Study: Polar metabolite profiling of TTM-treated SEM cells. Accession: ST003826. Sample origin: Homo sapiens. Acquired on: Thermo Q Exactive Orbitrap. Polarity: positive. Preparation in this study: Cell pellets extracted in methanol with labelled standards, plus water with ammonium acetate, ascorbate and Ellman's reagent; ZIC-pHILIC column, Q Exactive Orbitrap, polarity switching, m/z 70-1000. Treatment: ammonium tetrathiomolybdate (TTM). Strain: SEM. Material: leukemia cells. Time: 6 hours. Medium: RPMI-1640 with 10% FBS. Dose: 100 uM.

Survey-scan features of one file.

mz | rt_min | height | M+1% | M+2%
192.087 | 5.57 | 1.9e7 | - | -
86.097 | 5.57 | 1.1e7 | 6 | -
92.110 | 5.57 | 4.6e6 | - | -
187.072 | 5.57 | 2.0e6 | - | -
118.087 | 5.59 | 1.0e8 | 0 | -
139.120 | 5.59 | 2.3e7 | - | -
119.090 | 5.59 | 6.2e6 | 2 | -
231.098 | 5.66 | 1.1e7 | 11 | -
217.082 | 5.68 | 2.9e6 | 11 | -
176.140 | 5.68 | 2.1e6 | 8 | -
102.055 | 5.76 | 1.9e7 | - | -
299.124 | 5.84 | 2.7e6 | 16 | -
155.054 | 5.84 | 1.5e6 | - | -
209.093 | 5.84 | 1.1e6 | - | -
133.072 | 5.85 | 1.0e7 | 4 | -
90.066 | 5.85 | 1.7e6 | - | -
548.012 | 5.87 | 2.0e6 | 20 | -
450.935 | 5.87 | 1.5e6 | - | -
102.055 | 5.89 | 3.2e7 | - | -
317.135 | 5.89 | 1.2e6 | - | -
156.073 | 5.93 | 1.3e7 | - | -
150.059 | 5.93 | 4.3e6 | 6 | 5
275.124 | 5.93 | 2.7e6 | 12 | -
138.049 | 5.95 | 4.3e6 | - | -
188.071 | 6.01 | 2.5e6 | - | -
90.055 | 6.01 | 1.8e6 | - | -
203.103 | 6.03 | 6.8e7 | 9 | 3
120.066 | 6.03 | 4.3e7 | 4 | 1
418.962 | 6.03 | 3.0e6 | 17 | -
814.936 | 6.03 | 2.8e6 | - | -
103.059 | 6.03 | 2.2e6 | 11 | -
119.082 | 6.03 | 1.5e6 | - | -
133.032 | 6.03 | 1.1e6 | - | -
72.045 | 6.03 | 1.0e6 | - | -
138.077 | 6.03 | 1.0e6 | - | -
134.118 | 6.03 | 1.0e6 | - | -
516.040 | 6.03 | 9.9e5 | - | -
84.045 | 6.05 | 1.4e6 | - | -
102.055 | 6.08 | 5.0e7 | - | -
222.098 | 6.14 | 1.6e7 | 8 | 1
230.103 | 6.16 | 1.2e6 | - | -
142.070 | 6.20 | 1.9e6 | - | -
159.077 | 6.22 | 3.8e7 | 7 | 1
159.077 | 6.28 | 4.0e7 | 7 | 1
141.066 | 6.28 | 3.2e7 | 7 | -
123.056 | 6.28 | 3.0e6 | 7 | -
276.108 | 6.37 | 1.7e6 | 15 | -
234.078 | 6.37 | 1.1e6 | 11 | -
205.105 | 6.47 | 3.4e6 | 5 | -
145.072 | 6.53 | 2.1e6 | - | -
227.087 | 6.53 | 1.9e6 | - | -
280.139 | 6.57 | 1.2e6 | 13 | -
180.066 | 6.57 | 9.9e5 | - | -
226.072 | 6.59 | 3.0e6 | 13 | -
230.067 | 6.59 | 1.8e6 | 12 | -
198.077 | 6.59 | 1.7e6 | 10 | -
227.103 | 6.59 | 1.4e6 | 12 | -
286.093 | 6.59 | 1.4e6 | 14 | -
260.077 | 6.60 | 1.1e7 | 12 | 2
143.046 | 6.60 | 1.1e6 | - | -
154.050 | 6.62 | 2.1e7 | 8 | -
149.071 | 6.62 | 3.4e6 | - | -
126.055 | 6.62 | 2.3e6 | 8 | -
203.140 | 6.62 | 1.0e6 | - | -
231.098 | 6.64 | 2.7e6 | 10 | -
156.066 | 6.64 | 1.8e6 | - | -
125.035 | 6.64 | 1.0e6 | - | -
168.030 | 6.66 | 3.5e6 | 7 | -
185.056 | 6.66 | 2.9e6 | 8 | -
122.024 | 6.66 | 1.3e6 | - | -
232.082 | 6.68 | 1.0e6 | - | -
139.051 | 6.70 | 1.3e7 | 7 | -
183.077 | 6.70 | 3.2e6 | 9 | -
121.040 | 6.70 | 1.0e6 | - | -
157.061 | 6.72 | 2.0e7 | 7 | 1
231.109 | 6.72 | 3.0e6 | 8 | -
191.103 | 6.72 | 1.0e6 | - | -
292.115 | 6.74 | 1.9e6 | - | -
218.114 | 6.74 | 1.3e6 | 11 | -
150.077 | 6.80 | 2.5e6 | - | -
140.035 | 6.80 | 2.1e6 | 6 | -
132.066 | 6.86 | 2.6e6 | - | -
124.100 | 6.87 | 5.0e6 | - | -
129.066 | 6.87 | 4.6e6 | - | -
215.103 | 6.87 | 1.6e6 | 10 | 9
77.091 | 6.87 | 1.4e6 | - | -
72.081 | 6.87 | 1.1e6 | - | -
222.098 | 6.89 | 1.9e7 | 8 | 1
246.098 | 6.89 | 2.6e6 | 13 | -
244.080 | 6.89 | 1.9e6 | 11 | -
278.124 | 6.89 | 1.5e6 | 15 | -
277.137 | 6.89 | 1.1e6 | - | -
113.108 | 6.91 | 2.2e6 | - | -
299.119 | 6.95 | 1.0e6 | - | -
122.085 | 6.97 | 1.3e7 | - | -
139.123 | 6.97 | 4.7e6 | - | -
213.088 | 6.99 | 9.6e6 | 14 | 2
169.098 | 6.99 | 2.2e6 | 8 | -
116.071 | 7.09 | 2.4e8 | 0 | -
75.076 | 7.09 | 9.9e5 | - | -
122.085 | 7.11 | 2.3e7 | - | -
70.065 | 7.11 | 5.6e6 | 6 | -
241.155 | 7.11 | 1.3e6 | 18 | -
117.074 | 7.12 | 1.4e7 | 3 | -
116.067 | 7.12 | 1.7e6 | - | -
288.120 | 7.14 | 3.4e6 | 11 | 5
129.066 | 7.14 | 2.6e6 | - | -
116.068 | 7.14 | 1.7e6 | - | -
173.056 | 7.18 | 2.0e7 | 7 | 1
230.078 | 7.26 | 4.5e6 | 8 | -
247.093 | 7.28 | 9.0e6 | 11 | 1
158.154 | 7.28 | 4.3e6 | - | -
290.088 | 7.28 | 3.0e6 | 13 | -
206.103 | 7.28 | 1.6e6 | 10 | -
186.088 | 7.28 | 1.2e6 | - | -
182.082 | 7.35 | 9.1e6 | 10 | -
187.072 | 7.35 | 9.0e6 | 9 | -
169.061 | 7.35 | 2.0e6 | 10 | -
192.109 | 7.37 | 1.2e7 | - | -
145.100 | 7.37 | 2.7e6 | - | -
174.085 | 7.37 | 2.6e6 | - | -
136.076 | 7.37 | 2.6e6 | 10 | -
165.055 | 7.37 | 2.3e6 | 11 | -
371.124 | 7.37 | 2.2e6 | 14 | -
257.077 | 7.37 | 2.0e6 | 12 | -
337.153 | 7.37 | 1.1e6 | - | -
123.044 | 7.37 | 9.9e5 | - | -
217.082 | 7.39 | 1.5e7 | 10 | 1
153.066 | 7.45 | 3.5e6 | - | -
294.083 | 7.45 | 2.1e6 | 11 | -
189.088 | 7.49 | 5.2e7 | 8 | 1
171.077 | 7.49 | 9.2e6 | 8 | -
202.072 | 7.51 | 1.6e6 | - | -
233.114 | 7.51 | 1.3e6 | - | -
221.114 | 7.51 | 1.1e6 | - | -
227.103 | 7.57 | 1.4e6 | 10 | -
162.113 | 7.59 | 2.7e7 | 7 | -
225.088 | 7.59 | 1.3e6 | 14 | -
146.118 | 7.62 | 1.5e7 | 7 | -
274.104 | 7.62 | 8.6e6 | 11 | -
201.088 | 7.62 | 7.5e6 | 9 | -
204.087 | 7.64 | 5.0e6 | 10 | -
246.109 | 7.64 | 1.4e6 | - | -
230.114 | 7.64 | 1.4e6 | - | -
236.077 | 7.64 | 1.3e6 | - | -
255.098 | 7.64 | 1.0e6 | - | -
229.082 | 7.68 | 4.3e6 | 9 | -
226.071 | 7.68 | 1.2e6 | - | -
316.103 | 7.72 | 3.7e6 | 15 | -
175.108 | 7.78 | 1.4e6 | - | -
249.109 | 7.80 | 3.7e6 | 11 | -
261.109 | 7.80 | 2.9e6 | 13 | -
199.108 | 7.80 | 1.7e6 | - | -
243.098 | 7.82 | 1.0e7 | 10 | -
224.077 | 7.82 | 2.3e6 | - | -
422.033 | 7.82 | 1.6e6 | 13 | -
166.054 | 7.89 | 2.4e7 | 6 | -
111.092 | 7.89 | 2.8e6 | - | -
113.108 | 7.89 | 2.4e6 | - | -
88.112 | 7.89 | 1.3e6 | - | -
203.055 | 7.89 | 1.1e6 | - | -
225.049 | 7.93 | 4.5e6 | 9 | -
149.027 | 7.95 | 2.6e6 | - | -
132.066 | 7.95 | 2.6e6 | - | -
172.067 | 7.97 | 3.5e6 | - | -
354.084 | 7.97 | 9.8e5 | - | -
203.077 | 7.99 | 2.1e6 | - | -
203.067 | 8.03 | 3.2e8 | 8 | 1
185.056 | 8.03 | 1.2e8 | 8 | 1
167.046 | 8.03 | 5.0e7 | 9 | 1
137.035 | 8.03 | 3.4e7 | 7 | 1
121.040 | 8.03 | 5.2e6 | 7 | -
139.051 | 8.03 | 4.7e6 | 12 | -
243.048 | 8.03 | 1.2e6 | - | -
155.046 | 8.05 | 1.4e7 | 7 | 2
109.040 | 8.05 | 2.3e6 | - | -
347.090 | 8.05 | 1.9e6 | 34 | -
204.064 | 8.05 | 1.9e6 | - | -
247.058 | 8.06 | 9.6e6 | 6 | -
160.061 | 8.06 | 7.0e6 | 8 | -
292.103 | 8.06 | 3.0e6 | 12 | 14
149.035 | 8.06 | 2.3e6 | - | -
123.056 | 8.06 | 2.0e6 | - | -
144.066 | 8.06 | 1.9e6 | - | -
245.077 | 8.06 | 1.2e6 | - | -
184.061 | 8.08 | 1.1e7 | 2 | -
178.072 | 8.08 | 1.0e7 | 6 | -
162.077 | 8.08 | 9.8e6 | 6 | -
234.098 | 8.08 | 7.7e6 | - | -
298.095 | 8.08 | 5.1e6 | 12 | -
323.013 | 8.08 | 4.6e6 | 6 | 8
171.113 | 8.08 | 4.3e6 | 10 | -
293.099 | 8.08 | 3.9e6 | 11 | 7
262.093 | 8.08 | 3.6e6 | 14 | -
252.108 | 8.08 | 3.5e6 | 11 | -
142.050 | 8.08 | 3.5e6 | 8 | -
319.006 | 8.08 | 3.2e6 | 14 | -
244.082 | 8.08 | 3.0e6 | - | -
150.077 | 8.08 | 2.7e6 | - | -
182.082 | 8.08 | 2.7e6 | 9 | -
